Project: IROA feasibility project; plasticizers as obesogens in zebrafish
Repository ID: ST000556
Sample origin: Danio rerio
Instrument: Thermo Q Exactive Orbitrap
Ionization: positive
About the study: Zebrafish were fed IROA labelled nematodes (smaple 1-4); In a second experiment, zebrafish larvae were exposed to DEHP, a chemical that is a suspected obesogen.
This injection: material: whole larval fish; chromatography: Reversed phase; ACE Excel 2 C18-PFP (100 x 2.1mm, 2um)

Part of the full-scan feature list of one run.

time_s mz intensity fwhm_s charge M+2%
579 73.532 7.4e4 3 - -
579 83.517 7.4e4 6 - -
579 82.022 2.0e5 4 - -
579 345.227 5.3e4 2 - -
580 161.096 1.1e5 3 1 -
580 90.507 7.0e4 3 - -
580 89.507 2.0e5 2 - -
581 155.106 1.3e5 21 - -
581 246.133 8.3e4 2 1 -
581 229.107 7.4e4 2 - -
581 251.088 6.8e4 2 - -
581 111.522 6.7e4 174 - -
581 147.062 1.3e5 17 - -
582 295.151 2.5e5 2 1 -
582 281.100 5.2e4 3 - -
582 214.122 6.5e4 4 - -
582 143.106 6.3e4 6 - -
582 125.096 5.9e4 12 - -
583 109.101 9.4e4 18 - -
583 255.156 1.4e5 4 1 -
583 176.107 6.7e4 3 - -
583 90.550 6.6e4 2 - -
583 297.167 5.2e4 5 1 -
583 233.174 1.8e5 4 1 -
583 134.044 4.7e4 2 - -
583 90.507 5.9e4 5 - -
584 325.161 1.2e5 3 1 -
584 337.161 4.9e4 4 - -
584 253.140 7.0e4 3 - -
584 320.207 5.3e4 3 - -
584 155.090 5.5e4 2 - -
585 82.022 2.1e5 9 - -
585 337.126 5.1e4 3 1 -
585 73.532 6.9e4 5 - -
586 135.080 1.3e5 2 1 -
586 369.189 1.1e5 4 - -
586 102.007 8.5e4 2 - -
586 90.503 8.2e4 13 - -
586 211.097 1.9e5 2 1 -
587 149.059 1.9e5 2 1 -
587 152.947 6.4e4 88 - -
587 83.037 4.6e4 1 - -
587 89.507 1.9e5 11 - -
587 94.546 9.3e4 113 - -
588 83.037 5.5e4 5 - -
588 90.549 8.3e4 11 - -
588 73.532 6.7e4 2 - -
589 197.117 4.9e4 5 - -
589 102.532 2.1e5 113 - -
589 129.091 8.8e4 3 - -
589 215.127 5.7e4 4 - -
590 295.151 1.5e5 3 1 -
590 157.122 8.1e4 3 - -
590 99.014 6.9e4 3 - -
591 173.117 7.3e4 7 - -
591 193.973 5.1e4 87 - -
591 90.507 6.6e4 2 - -
592 162.067 1.8e5 2 2 -
592 150.559 6.0e4 2 - -
592 203.127 2.5e5 2 1 -
592 185.117 2.5e5 3 1 -
592 83.517 8.2e4 10 - -
592 139.111 7.9e4 3 - -
592 106.029 5.5e4 90 - -
592 102.006 1.0e5 10 - -
593 89.507 1.9e5 1 - -
593 369.189 7.0e4 4 - -
593 171.138 9.0e4 2 - -
593 153.127 7.2e4 2 - -
593 90.507 7.2e4 3 - -
593 73.532 6.6e4 5 - -
593 327.216 6.2e4 3 1 -
594 99.014 6.7e4 12 - -
594 90.550 6.9e4 2 - -
595 89.507 1.8e5 2 - -
595 381.187 8.4e4 4 - -
595 82.022 1.9e5 20 - -
595 83.517 7.7e4 4 - -
595 111.537 1.0e5 175 - -
595 109.022 1.0e5 100 - -
596 191.104 1.9e5 13 1 -
596 103.031 1.2e5 90 - -
596 325.162 5.3e4 4 1 -
596 442.336 1.0e5 4 1 -
596 325.124 4.5e4 3 - -
597 89.507 1.8e5 2 - -
597 102.007 8.8e4 2 - -
597 223.169 2.4e5 4 1 -
597 263.162 1.5e5 3 1 -
597 205.158 7.9e4 4 1 -
597 222.146 5.4e4 8 - -
598 152.016 6.4e4 7 - -
598 293.076 1.6e5 2 1 -
598 349.140 5.1e4 2 - -
599 73.532 7.1e4 7 - -
599 295.151 6.7e4 2 - -
600 143.031 7.6e4 3 - -
600 155.022 7.1e4 3 - -
600 154.029 5.9e4 3 - -
600 165.550 5.0e4 3 - -
600 172.057 2.3e5 2 2 -
600 139.018 1.7e5 173 - -
600 261.055 5.5e4 2 - -
600 111.541 3.0e5 4 - -
600 305.044 2.2e5 3 1 -
600 150.523 1.8e5 3 - -
600 326.096 1.8e5 2 - -
600 164.069 1.1e5 3 - -
600 402.131 1.0e5 3 - -
600 200.164 9.8e4 5 - -
600 501.155 8.7e4 2 1 -
600 883.329 7.5e4 2 - -
600 441.671 7.4e4 2 2 -
600 386.109 5.1e4 1 - -
601 607.223 3.7e5 2 1 5
601 131.031 2.3e5 3 - -
601 248.052 2.1e5 2 - -
601 361.105 2.0e5 3 - -
601 141.518 1.8e5 2 - -
601 160.550 1.8e5 2 - -
601 357.574 1.8e5 2 2 -
601 320.089 1.7e5 2 - -
601 132.512 1.3e5 3 - -
601 585.238 1.3e5 2 1 -
601 346.069 1.3e5 3 1 -
601 208.060 1.2e5 2 - -
601 221.092 1.2e5 3 - -
601 91.053 1.2e5 2 - -
601 273.075 1.2e5 2 2 -
601 113.036 1.2e5 3 - -
601 413.639 1.2e5 2 2 -
601 121.065 1.0e5 2 - -
601 118.065 1.0e5 2 - -
601 77.038 9.8e4 2 - -
601 582.234 8.5e4 2 2 -
601 366.085 8.2e4 3 - -
601 164.028 8.1e4 2 - -
601 152.036 7.5e4 2 - -
601 323.054 7.2e4 2 - -
601 120.056 7.1e4 3 - -
601 629.204 6.4e4 2 1 -
601 563.260 5.7e4 2 - -
601 182.339 5.5e4 1 - -
601 445.090 5.4e4 1 - -
601 313.175 5.4e4 2 - -
601 602.208 5.2e4 3 - -
601 98.097 4.9e4 2 - -
601 201.571 4.7e4 3 - -
601 107.049 2.5e5 2 1 -
601 152.561 1.9e5 3 - -
601 201.055 1.7e5 2 2 -
601 151.112 1.6e5 23 - -
601 327.192 1.2e5 3 - -
601 143.555 5.6e4 3 - -
601 164.047 5.3e4 1 - -
601 131.523 4.7e4 2 - -
601 401.101 1.1e5 2 - -
601 175.536 9.5e4 3 - -
601 385.606 9.4e4 2 - -
601 379.117 7.2e4 3 - -
601 601.209 1.8e5 3 - -
601 194.052 1.2e5 3 - -
601 159.531 9.8e4 3 - -
601 140.538 8.2e4 3 - -
601 133.101 6.9e4 17 - -
601 108.536 8.7e4 3 - -
601 205.097 4.6e4 2 - -
602 169.122 1.8e5 22 1 -
602 186.149 5.5e4 15 - -
602 252.156 1.2e5 1 - -
602 209.115 7.4e4 3 - -
602 230.174 2.2e5 2 1 -
602 212.164 1.3e5 2 1 -
603 155.106 1.4e5 3 1 -
603 265.082 1.0e5 4 1 -
603 88.023 2.2e5 10 - -
603 83.517 7.6e4 4 - -
603 187.133 6.5e4 2 - -
603 119.086 6.4e4 9 - -
604 162.076 1.8e5 2 1 -
604 90.506 6.9e4 5 - -
604 223.169 1.6e5 3 - -
604 263.161 1.3e5 3 1 -
604 95.044 1.2e5 175 - -
604 238.177 8.4e4 2 - -
604 342.262 7.4e4 2 1 -
604 353.221 6.3e4 3 1 -
605 216.195 1.0e5 2 1 -
605 237.109 1.2e5 3 1 -
605 102.008 7.9e4 4 - -
605 193.974 5.8e4 50 - -
605 99.014 5.7e4 3 - -
605 232.154 5.1e4 2 - -
605 158.190 4.8e4 3 - -
605 89.507 1.6e5 3 - -
606 90.548 8.0e4 9 - -
606 307.091 6.5e4 2 - -
606 385.183 5.7e4 3 1 -
606 339.120 4.8e4 4 - -
607 377.185 1.8e5 2 1 -
607 83.517 8.5e4 11 - -
607 90.507 6.2e4 6 - -
608 295.151 7.5e4 3 1 -
608 225.112 6.1e4 3 1 -
608 186.019 7.0e4 50 - -
609 162.076 1.4e5 2 - -
609 89.507 1.7e5 4 - -
609 73.532 6.5e4 4 - -
609 99.014 5.5e4 6 - -
610 102.006 9.7e4 5 - -
610 90.503 7.4e4 5 - -
610 318.190 4.9e4 3 - -
610 323.145 1.4e5 3 - -
611 102.062 8.4e4 3 - -
611 311.146 2.2e5 3 1 -
611 191.164 2.6e5 2 1 -
611 381.187 5.8e4 5 1 -
611 213.146 3.0e5 3 1 -
611 353.193 4.8e4 3 1 -
612 90.506 7.3e4 3 - -
612 156.042 1.5e5 50 - -
613 109.042 5.5e4 73 - -
614 102.061 1.0e5 15 - -
614 82.022 1.8e5 6 - -
614 90.549 7.9e4 9 - -
614 171.138 4.9e4 3 - -
614 88.023 1.8e5 4 - -
614 103.037 7.2e4 63 - -
615 369.189 7.5e4 4 1 -
615 349.257 5.3e4 2 - -
616 313.162 6.3e4 6 - -
616 337.161 6.3e4 2 - -
617 89.507 1.5e5 2 - -
617 183.101 4.8e4 7 - -
617 397.183 5.4e4 5 1 -
618 152.947 6.2e4 51 - -
618 295.152 5.4e4 3 - -
618 221.092 9.9e4 2 - -
618 90.505 7.1e4 8 - -
619 82.022 1.8e5 5 - -
619 73.532 7.2e4 9 - -
619 99.014 5.2e4 4 - -
620 119.086 7.6e4 5 - -
620 89.507 1.7e5 3 - -
620 99.014 5.5e4 3 - -
620 165.091 5.2e4 6 - -
620 83.517 7.8e4 6 - -
620 90.549 7.7e4 5 - -
621 102.061 9.2e4 10 - -
621 88.023 1.9e5 11 - -
621 500.379 1.0e5 5 - -
622 227.128 6.3e4 3 - -
622 90.507 6.2e4 3 - -
622 211.133 4.6e4 5 - -
622 353.155 4.7e4 3 - -
622 185.023 1.7e5 84 - -
623 102.007 9.4e4 1 - -
623 90.504 7.1e4 5 - -
623 131.533 6.4e4 1 - -
623 99.014 6.2e4 3 - -
623 381.188 8.9e4 4 - -
623 427.264 7.5e4 2 1 -
623 277.129 6.2e4 2 - -
624 387.274 8.0e4 2 1 -
624 89.507 1.5e5 2 - -
625 291.217 1.4e5 4 1 -
625 308.243 7.5e4 5 1 -
625 313.198 1.0e5 5 1 -
625 213.111 9.2e4 4 - -
625 73.532 6.6e4 2 - -
626 258.169 6.5e4 3 - -
626 83.037 4.9e4 45 - -
627 89.507 1.5e5 4 - -
627 217.143 1.6e5 2 1 -
627 169.075 8.5e4 2 - -
627 83.517 7.1e4 7 - -
627 199.133 1.1e5 2 1 -
627 369.189 1.4e5 3 1 -
628 123.080 2.1e5 3 - -
628 181.122 9.8e4 3 1 -
628 237.109 9.3e4 3 1 -
628 311.146 1.8e5 6 1 -
628 73.532 6.6e4 4 - -
629 90.507 6.7e4 13 - -
629 99.014 5.5e4 4 - -
629 427.264 3.0e5 3 1 4
629 405.284 1.7e5 2 1 -
629 102.005 7.6e4 5 - -
629 82.022 1.7e5 1 - -
629 222.119 6.1e4 2 - -
629 242.632 5.9e4 2 - -
630 229.143 5.3e4 3 - -
630 79.018 3.9e5 24 - -
630 88.023 1.8e5 13 - -
630 155.106 2.5e5 3 1 -
630 173.117 5.2e4 3 - -
631 147.062 4.8e4 3 - -
631 102.061 1.0e5 14 - -
631 387.274 9.6e4 5 - -
632 90.549 7.3e4 13 - -
632 83.517 7.8e4 5 - -
633 89.507 1.6e5 3 - -
633 90.504 6.5e4 5 - -
633 369.189 1.0e5 5 1 -
634 119.086 7.6e4 5 - -
634 157.122 5.0e4 4 - -
634 99.014 6.1e4 4 - -
635 89.507 1.7e5 9 - -
635 162.086 6.2e4 2 2 -
635 182.599 9.6e4 2 - -
635 102.007 9.3e4 2 - -
635 99.014 5.6e4 4 - -
636 83.517 7.3e4 4 - -
636 222.119 6.7e4 2 2 -
636 405.284 9.4e4 2 1 -
636 422.311 5.2e4 2 1 -
636 242.632 5.2e4 2 2 -
636 387.274 1.6e5 2 1 -
636 301.163 5.1e4 4 1 -
637 323.145 2.4e5 4 1 -
637 235.130 1.1e5 3 1 -
637 213.148 1.0e5 4 1 -
637 230.174 9.8e4 3 1 -
637 318.189 9.7e4 4 1 -
637 195.137 6.9e4 4 - -
637 90.549 6.8e4 6 - -
637 139.111 6.5e4 8 - -
637 311.146 8.5e4 3 1 -
638 209.154 9.9e4 2 1 -
638 90.503 6.4e4 5 - -
638 249.145 4.6e4 3 - -
638 102.063 7.0e4 1 - -
639 82.022 1.8e5 7 - -
639 102.006 9.0e4 8 - -
639 83.517 6.4e4 1 - -
639 153.091 5.4e4 4 - -
640 155.143 5.1e4 14 - -
640 601.187 5.4e4 2 1 -
640 90.507 6.3e4 2 - -
641 237.086 9.5e4 2 1 -
641 214.180 5.4e4 12 - -
641 385.182 5.4e4 4 - -
641 73.532 6.2e4 10 - -
641 215.127 5.7e4 3 - -
642 149.059 9.0e4 2 1 -
642 99.014 5.4e4 11 - -
642 89.507 1.4e5 1 - -
643 90.507 6.5e4 2 - -
643 199.180 6.2e4 3 - -
643 381.188 4.8e4 4 1 -
644 327.140 8.2e4 2 1 -
644 83.517 6.6e4 2 - -
645 236.161 5.3e4 11 - -
645 201.148 5.2e4 2 - -
645 232.190 5.1e4 2 - -
645 89.507 1.5e5 4 - -
645 73.532 6.5e4 2 - -
645 83.517 6.7e4 15 - -
645 102.025 4.6e4 3 - -
646 558.418 9.0e4 5 1 -
646 227.164 6.2e4 3 - -
646 243.158 5.2e4 6 - -
647 311.145 1.3e5 3 1 -
647 102.007 8.7e4 16 - -
648 90.550 4.9e4 3 - -
648 151.112 5.9e4 4 - -
648 327.141 2.4e5 2 1 -
649 90.504 6.0e4 7 - -
650 89.507 1.4e5 3 - -
650 339.140 1.3e5 9 1 -
650 102.005 7.6e4 5 - -
650 82.022 1.8e5 11 - -
650 73.532 6.4e4 8 - -
651 90.548 7.0e4 11 - -
651 99.014 4.8e4 2 - -
652 261.087 1.1e5 2 1 -
653 79.018 3.8e5 1 - -
653 115.047 2.6e5 2 - -
653 317.148 2.4e5 2 1 7
653 127.056 2.3e5 2 - -
653 136.062 2.1e5 2 - -
653 311.127 1.9e5 3 1 -
653 255.065 1.5e5 3 1 -
653 147.570 1.3e5 3 - -
653 131.083 9.4e4 2 - -
653 198.074 4.9e4 2 - -
653 133.099 4.5e4 2 - -
653 169.063 2.8e5 3 - -
653 507.266 2.8e5 2 1 3
653 148.549 2.7e5 2 - -
653 276.118 2.3e5 2 1 -
653 215.578 2.2e5 2 2 -
653 199.108 2.0e5 2 - -
653 106.041 1.5e5 3 - -
653 157.555 1.1e5 2 - -
653 193.584 9.9e4 2 2 -
653 127.571 8.7e4 3 - -
653 529.248 8.2e4 2 1 -
653 134.540 7.0e4 2 - -
653 171.589 6.7e4 2 - -
